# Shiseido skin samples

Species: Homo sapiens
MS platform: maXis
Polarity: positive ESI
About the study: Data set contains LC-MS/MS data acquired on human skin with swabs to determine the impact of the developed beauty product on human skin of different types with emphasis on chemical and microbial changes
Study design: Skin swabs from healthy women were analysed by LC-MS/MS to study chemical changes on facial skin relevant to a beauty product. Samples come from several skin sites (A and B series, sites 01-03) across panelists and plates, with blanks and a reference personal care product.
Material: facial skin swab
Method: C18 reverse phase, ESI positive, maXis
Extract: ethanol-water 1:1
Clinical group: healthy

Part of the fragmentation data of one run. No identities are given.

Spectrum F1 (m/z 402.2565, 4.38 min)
strong (>30%): 103.078 117.092 133.086 147.102 161.119 202.115
medium (5-30%): 131.105 158.092 181.112 231.131

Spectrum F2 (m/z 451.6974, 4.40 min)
strong (>30%): 440.189 440.689
medium (5-30%): 214.990 232.998 251.009 293.017 431.183 441.196 448.765 449.270

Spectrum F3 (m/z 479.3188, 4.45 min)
strong (>30%): 103.076 117.092 133.087 147.103 177.112
medium (5-30%): 89.060 161.121 191.129 221.139 477.281

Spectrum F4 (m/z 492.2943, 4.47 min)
strong (>30%): 492.290
medium (5-30%): 103.077 117.093 133.085 151.084 161.117 177.108 421.247 489.780 489.816

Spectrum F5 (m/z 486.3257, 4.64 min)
strong (>30%): 103.075 117.091 133.087 147.102
medium (5-30%): 89.060 131.108 161.118 177.114 191.128 283.176

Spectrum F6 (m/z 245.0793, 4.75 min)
strong (>30%): 225.122

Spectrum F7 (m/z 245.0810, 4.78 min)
strong (>30%): 213.072

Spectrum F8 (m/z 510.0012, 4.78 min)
strong (>30%): 177.109 498.490 507.498 507.997
medium (5-30%): 89.062 130.086 147.105 191.125 498.990 507.311

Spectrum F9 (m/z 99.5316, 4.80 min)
strong (>30%): 80.990 97.028
medium (5-30%): 83.966

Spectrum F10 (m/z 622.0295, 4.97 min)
strong (>30%): 622.033
medium (5-30%): 117.097 227.933 248.912 419.849 463.787 527.937 537.402 540.001 597.935

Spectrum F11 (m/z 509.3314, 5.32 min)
strong (>30%): 103.076 117.091 133.087 147.102 161.118
medium (5-30%): 89.059 131.106 177.117 191.128 205.146

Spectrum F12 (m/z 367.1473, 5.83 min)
strong (>30%): 287.190 305.202 367.149
medium (5-30%): 241.148 243.166 259.153 261.173 269.184 279.187 288.194

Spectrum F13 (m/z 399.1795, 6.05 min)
strong (>30%): 399.180
medium (5-30%): 283.264
weak (<5%): 83.084 225.153 262.187 277.219 314.847 329.205 355.211 370.356

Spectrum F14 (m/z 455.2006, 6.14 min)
strong (>30%): 375.248 437.189 455.199
medium (5-30%): 177.117 243.166 261.172 331.222 355.213 373.207 438.193

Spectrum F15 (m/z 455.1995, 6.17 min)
strong (>30%): 437.190 455.194
medium (5-30%): 305.197 349.228 350.704 373.207 375.240 376.256 438.190 439.196

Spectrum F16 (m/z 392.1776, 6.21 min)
strong (>30%): 136.921 369.160 387.173
medium (5-30%): 190.952 208.966 308.861 311.237 370.164 372.194 388.191

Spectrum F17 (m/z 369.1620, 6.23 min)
strong (>30%): 369.163
medium (5-30%): 154.932 172.946 190.954 208.965 351.158
weak (<5%): 333.145 345.233 352.151 367.275

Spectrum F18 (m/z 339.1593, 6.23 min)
strong (>30%): 339.156
medium (5-30%): 142.937 218.104 301.144 304.157 316.142 337.104 337.223
weak (<5%): 311.138 319.233

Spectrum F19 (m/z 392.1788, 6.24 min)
strong (>30%): 369.160 387.174
medium (5-30%): 154.932 227.198 234.124 272.835 351.154 370.175 372.173 389.163

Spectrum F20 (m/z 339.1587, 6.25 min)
strong (>30%): 339.158
medium (5-30%): 142.939 176.988 227.085 259.090 275.157 314.139 337.107 337.231
weak (<5%): 321.156

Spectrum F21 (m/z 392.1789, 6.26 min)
strong (>30%): 172.945 190.957 192.886 369.156 387.176
medium (5-30%): 303.167 345.914 355.166 365.837 370.171

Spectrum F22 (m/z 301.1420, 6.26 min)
strong (>30%): 301.143
medium (5-30%): 90.057 102.054 133.088 199.148 211.200 256.228 275.170 283.171 284.133

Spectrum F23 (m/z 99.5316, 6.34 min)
strong (>30%): 88.496 97.030 99.530
medium (5-30%): 81.520

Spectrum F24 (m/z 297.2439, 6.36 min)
strong (>30%): 191.179 252.252 254.931 270.921 275.158 279.233 285.099
medium (5-30%): 124.137 193.953 230.931

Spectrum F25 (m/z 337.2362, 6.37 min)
strong (>30%): 337.233
medium (5-30%): 170.150 284.189 329.885 335.258

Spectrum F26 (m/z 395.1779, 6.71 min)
strong (>30%): 289.209 315.220 333.233 395.176
medium (5-30%): 216.970 253.184 270.189 271.197 297.206 377.173

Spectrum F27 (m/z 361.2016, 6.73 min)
strong (>30%): 281.244
medium (5-30%): 172.138 207.049 213.051 242.111 282.249 339.779 341.212 347.378 359.207

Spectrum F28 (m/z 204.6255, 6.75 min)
strong (>30%): 131.002 149.012 167.023 193.116 202.124
medium (5-30%): 100.988 119.004 123.116 137.130 170.158

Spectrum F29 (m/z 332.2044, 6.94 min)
strong (>30%): 255.232 332.207
medium (5-30%): 121.066 152.063 161.070 174.074 227.103 232.946 251.082 303.185

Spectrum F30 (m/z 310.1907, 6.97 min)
strong (>30%): 160.056 196.080 205.085 266.268 303.189
medium (5-30%): 163.017 165.156 262.151 266.878 308.243

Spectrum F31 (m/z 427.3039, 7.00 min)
strong (>30%): 427.303
weak (<5%): 368.869

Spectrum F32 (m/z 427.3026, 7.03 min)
strong (>30%): 427.304
weak (<5%): 187.093 254.250 290.895 299.111 307.196 325.209 343.228 347.246 421.240

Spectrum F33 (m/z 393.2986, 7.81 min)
strong (>30%): 393.299
medium (5-30%): 101.055 169.051 188.095 297.241 347.185 352.004 353.816 373.785 391.261

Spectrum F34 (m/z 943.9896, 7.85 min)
strong (>30%): 944.000
medium (5-30%): 131.077 265.255 283.171 309.278 520.422 858.599 887.592 928.518 941.005

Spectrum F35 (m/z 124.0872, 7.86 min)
strong (>30%): 124.088
medium (5-30%): 123.093 124.041
weak (<5%): 124.354

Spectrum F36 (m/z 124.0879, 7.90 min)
strong (>30%): 124.088
medium (5-30%): 123.090 124.124
weak (<5%): 123.964 124.041

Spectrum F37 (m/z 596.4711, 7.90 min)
strong (>30%): 297.280 311.302 596.471
medium (5-30%): 89.058 298.286 310.913 579.450 580.453 594.382 594.954

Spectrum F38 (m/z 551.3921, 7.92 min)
strong (>30%): 297.282 551.392
medium (5-30%): 99.047 220.881 241.876 311.296 424.995 520.386 528.009 538.009

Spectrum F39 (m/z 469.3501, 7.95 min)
strong (>30%): 469.347
medium (5-30%): 235.122 245.237 251.207 287.761 317.204 423.783 466.308 467.338 467.821

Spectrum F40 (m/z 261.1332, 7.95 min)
strong (>30%): 261.133
medium (5-30%): 149.017 184.099 220.911 237.896

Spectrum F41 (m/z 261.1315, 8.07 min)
strong (>30%): 261.130
medium (5-30%): 210.037 241.890
weak (<5%): 253.901

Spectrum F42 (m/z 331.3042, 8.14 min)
strong (>30%): 95.017 131.090 219.221 283.902 284.829 311.888 329.192 329.226
medium (5-30%): 289.902 314.286

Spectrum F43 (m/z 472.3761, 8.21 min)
strong (>30%): 472.379
medium (5-30%): 170.119 171.131 196.132 197.135 224.173 246.108 252.175 284.810 437.661

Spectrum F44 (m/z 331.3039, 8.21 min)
strong (>30%): 147.083 165.096 284.815 306.156 329.194 331.303
medium (5-30%): 117.073 131.088 296.864 314.287

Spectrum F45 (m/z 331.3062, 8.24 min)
strong (>30%): 91.021 117.078 200.851 240.265 243.215 329.200 331.303
medium (5-30%): 270.850 308.906

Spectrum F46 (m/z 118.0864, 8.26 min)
strong (>30%): 118.087
medium (5-30%): 94.956 114.959

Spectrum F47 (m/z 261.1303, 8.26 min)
strong (>30%): 261.134
medium (5-30%): 190.875 216.082 219.888 255.900
weak (<5%): 141.065

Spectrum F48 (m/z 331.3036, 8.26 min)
strong (>30%): 313.293 331.301
medium (5-30%): 117.075 131.088 147.082 170.210 218.870 227.182 265.892 329.195

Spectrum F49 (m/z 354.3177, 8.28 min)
strong (>30%): 95.017 167.111 177.125 183.877 282.281 299.102 331.301 332.294 349.311 352.208

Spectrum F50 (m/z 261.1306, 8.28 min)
strong (>30%): 261.133
medium (5-30%): 158.999 202.988 224.862
weak (<5%): 234.910

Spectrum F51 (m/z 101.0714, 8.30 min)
strong (>30%): 101.071
medium (5-30%): 101.089 101.119

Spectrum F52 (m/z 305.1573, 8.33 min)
strong (>30%): 305.156
medium (5-30%): 163.914 253.914 263.895 265.899 268.842 281.899 286.220 288.195
weak (<5%): 271.851

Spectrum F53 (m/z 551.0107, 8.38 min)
strong (>30%): 228.905 510.497 527.992 528.989 529.183 537.012 539.502 540.496
medium (5-30%): 528.651 543.963

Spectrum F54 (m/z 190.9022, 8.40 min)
strong (>30%): 122.971 147.088

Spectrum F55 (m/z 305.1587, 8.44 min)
strong (>30%): 305.159
medium (5-30%): 138.056 158.960 192.029 237.901 252.908 289.277
weak (<5%): 181.923 184.887 288.870

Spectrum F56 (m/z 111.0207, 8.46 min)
strong (>30%): 100.014

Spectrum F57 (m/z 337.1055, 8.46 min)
strong (>30%): 100.077 190.992 282.290 335.168 337.107
medium (5-30%): 101.853 135.016 225.215 321.323 335.210

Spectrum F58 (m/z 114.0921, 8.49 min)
strong (>30%): 114.095
medium (5-30%): 113.074 114.053

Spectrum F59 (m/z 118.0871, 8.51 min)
strong (>30%): 118.086
medium (5-30%): 117.523
weak (<5%): 117.573

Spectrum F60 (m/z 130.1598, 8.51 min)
strong (>30%): 99.513 130.161
medium (5-30%): 87.090 108.517 111.021 117.520

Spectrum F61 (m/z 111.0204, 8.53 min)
strong (>30%): 88.002 98.956 100.959 109.016
medium (5-30%): 92.004 106.015

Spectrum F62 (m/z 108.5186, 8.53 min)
strong (>30%): 100.016
medium (5-30%): 81.580

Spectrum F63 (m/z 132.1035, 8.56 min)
strong (>30%): 86.097 86.107 97.953 101.010 109.017 111.024 112.022 116.969 118.963 132.106

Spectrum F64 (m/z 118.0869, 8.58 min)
strong (>30%): 118.085
weak (<5%): 118.185

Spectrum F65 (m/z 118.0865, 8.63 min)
strong (>30%): 118.087
medium (5-30%): 108.016

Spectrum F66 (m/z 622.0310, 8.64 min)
strong (>30%): 622.035
medium (5-30%): 117.093 158.124 227.125 230.914 236.167 351.211 352.724 619.377 620.101

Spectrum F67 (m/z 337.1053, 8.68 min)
strong (>30%): 337.102
medium (5-30%): 97.099 149.133 158.990 190.905 225.034 285.689 299.307 302.153 335.329

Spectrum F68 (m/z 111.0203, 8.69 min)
strong (>30%): 88.002 100.012 106.018
medium (5-30%): 108.924

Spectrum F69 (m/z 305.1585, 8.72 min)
strong (>30%): 305.159
medium (5-30%): 235.903 236.896 262.883 280.916 281.925
weak (<5%): 163.906 180.142 204.867 245.883

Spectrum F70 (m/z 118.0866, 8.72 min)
strong (>30%): 118.089

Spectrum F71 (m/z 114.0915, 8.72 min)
strong (>30%): 114.092
medium (5-30%): 95.060

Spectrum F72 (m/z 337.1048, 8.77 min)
strong (>30%): 337.106
medium (5-30%): 97.078 116.887 140.066 190.901 260.135 319.129 335.253

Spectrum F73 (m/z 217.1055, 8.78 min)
strong (>30%): 217.105
medium (5-30%): 158.153

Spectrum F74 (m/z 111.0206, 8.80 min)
strong (>30%): 100.955

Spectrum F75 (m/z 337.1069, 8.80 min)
strong (>30%): 337.106
medium (5-30%): 121.101 275.223 277.891 278.130 280.256

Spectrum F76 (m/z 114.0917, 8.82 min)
strong (>30%): 114.091
medium (5-30%): 96.083

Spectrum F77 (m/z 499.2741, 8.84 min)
strong (>30%): 190.909 499.279
medium (5-30%): 171.136 239.148 298.280 368.783 410.793 479.490 497.335 497.388

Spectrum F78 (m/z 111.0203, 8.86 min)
strong (>30%): 93.045

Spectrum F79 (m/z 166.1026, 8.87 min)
strong (>30%): 124.087 125.087 126.091
medium (5-30%): 84.044

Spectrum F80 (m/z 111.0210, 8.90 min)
strong (>30%): 97.007 106.012 109.022

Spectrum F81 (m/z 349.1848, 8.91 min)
strong (>30%): 349.183
medium (5-30%): 276.205 304.077 305.186
weak (<5%): 252.946

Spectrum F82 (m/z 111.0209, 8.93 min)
strong (>30%): 100.011 101.011

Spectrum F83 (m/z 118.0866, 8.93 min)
strong (>30%): 118.088
medium (5-30%): 109.518

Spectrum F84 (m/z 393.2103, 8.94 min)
strong (>30%): 393.207
medium (5-30%): 149.023 150.973 158.972 240.892 266.974 293.310 347.801 350.972 366.028

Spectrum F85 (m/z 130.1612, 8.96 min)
strong (>30%): 130.160
medium (5-30%): 97.957 115.964

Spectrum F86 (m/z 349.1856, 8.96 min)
strong (>30%): 349.184
medium (5-30%): 113.078 216.099 272.887 305.138 333.324 337.848 347.168 347.248

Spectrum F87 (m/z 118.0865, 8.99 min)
strong (>30%): 118.085
medium (5-30%): 75.057

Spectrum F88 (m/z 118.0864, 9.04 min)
strong (>30%): 118.086
medium (5-30%): 117.066 117.112 118.399

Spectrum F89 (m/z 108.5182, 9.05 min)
strong (>30%): 100.511

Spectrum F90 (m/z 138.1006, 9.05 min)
strong (>30%): 138.104
medium (5-30%): 110.099

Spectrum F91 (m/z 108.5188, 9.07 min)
strong (>30%): 108.515
medium (5-30%): 92.870

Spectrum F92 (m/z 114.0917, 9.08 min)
strong (>30%): 114.092
medium (5-30%): 113.068 114.020 114.066

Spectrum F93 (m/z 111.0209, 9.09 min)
strong (>30%): 88.006 89.004 98.005 100.021 100.954 109.019

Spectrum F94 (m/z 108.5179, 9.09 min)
strong (>30%): 107.978 108.081 108.518

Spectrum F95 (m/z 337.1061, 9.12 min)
strong (>30%): 337.105
medium (5-30%): 336.197 337.162 337.201

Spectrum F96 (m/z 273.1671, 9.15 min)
strong (>30%): 273.171
medium (5-30%): 107.071 117.961 119.075 158.984 172.175 189.155 192.072 232.120 257.251

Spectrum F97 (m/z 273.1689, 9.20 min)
strong (>30%): 273.169
medium (5-30%): 214.106 255.165

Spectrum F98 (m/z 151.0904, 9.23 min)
strong (>30%): 151.090
medium (5-30%): 110.067 111.063 111.109 119.971 132.966 132.987

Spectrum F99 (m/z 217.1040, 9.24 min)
strong (>30%): 217.106
medium (5-30%): 80.947

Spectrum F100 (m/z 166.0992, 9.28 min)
strong (>30%): 166.101
medium (5-30%): 124.086 125.070

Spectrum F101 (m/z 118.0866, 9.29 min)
strong (>30%): 118.088
medium (5-30%): 117.077 118.120

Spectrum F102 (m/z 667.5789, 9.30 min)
strong (>30%): 665.561 667.576
medium (5-30%): 133.088 221.143 292.309 311.313 431.084 485.381 665.272 665.670

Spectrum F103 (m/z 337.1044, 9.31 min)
strong (>30%): 337.105
medium (5-30%): 173.148 219.237 278.046 279.180 291.191 318.928 334.967 335.172

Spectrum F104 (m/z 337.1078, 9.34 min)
strong (>30%): 337.109
medium (5-30%): 151.091 241.042 263.144 296.157 306.200 319.298 321.138
weak (<5%): 277.113 278.979

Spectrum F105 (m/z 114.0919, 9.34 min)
strong (>30%): 114.053 114.096

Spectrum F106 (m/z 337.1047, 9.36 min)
strong (>30%): 337.106
medium (5-30%): 134.088 151.136 335.238 335.320

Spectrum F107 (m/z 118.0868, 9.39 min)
strong (>30%): 118.087
medium (5-30%): 117.110

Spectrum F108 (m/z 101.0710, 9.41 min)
strong (>30%): 101.071
medium (5-30%): 101.097

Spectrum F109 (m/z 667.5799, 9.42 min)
strong (>30%): 667.578
medium (5-30%): 101.074 303.167 370.252 462.360 485.371 533.421 630.613 664.650 665.565

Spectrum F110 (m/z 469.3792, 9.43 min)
strong (>30%): 469.377
medium (5-30%): 158.116 265.839 314.154 354.975 467.222
weak (<5%): 168.167 285.153 455.147 456.296

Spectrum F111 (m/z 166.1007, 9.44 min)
strong (>30%): 166.099
medium (5-30%): 86.059 108.083 124.087 126.098
weak (<5%): 150.084

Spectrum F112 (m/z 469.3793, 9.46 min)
strong (>30%): 469.378
medium (5-30%): 239.162 243.948 284.862 299.081 340.842 423.792 450.345 466.409 467.305

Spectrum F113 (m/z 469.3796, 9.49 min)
strong (>30%): 469.378
medium (5-30%): 266.213 281.135 316.934 333.939 407.143 420.785 422.957 453.299 467.254

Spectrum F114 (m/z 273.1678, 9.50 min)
strong (>30%): 273.165
medium (5-30%): 136.013 177.100 233.096 254.248

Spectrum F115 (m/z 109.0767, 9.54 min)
strong (>30%): 109.075

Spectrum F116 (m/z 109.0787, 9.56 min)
strong (>30%): 109.078
medium (5-30%): 99.509

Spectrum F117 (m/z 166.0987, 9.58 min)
strong (>30%): 166.101
medium (5-30%): 124.088
weak (<5%): 154.959

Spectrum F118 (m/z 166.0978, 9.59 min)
strong (>30%): 125.078 166.101
medium (5-30%): 124.085
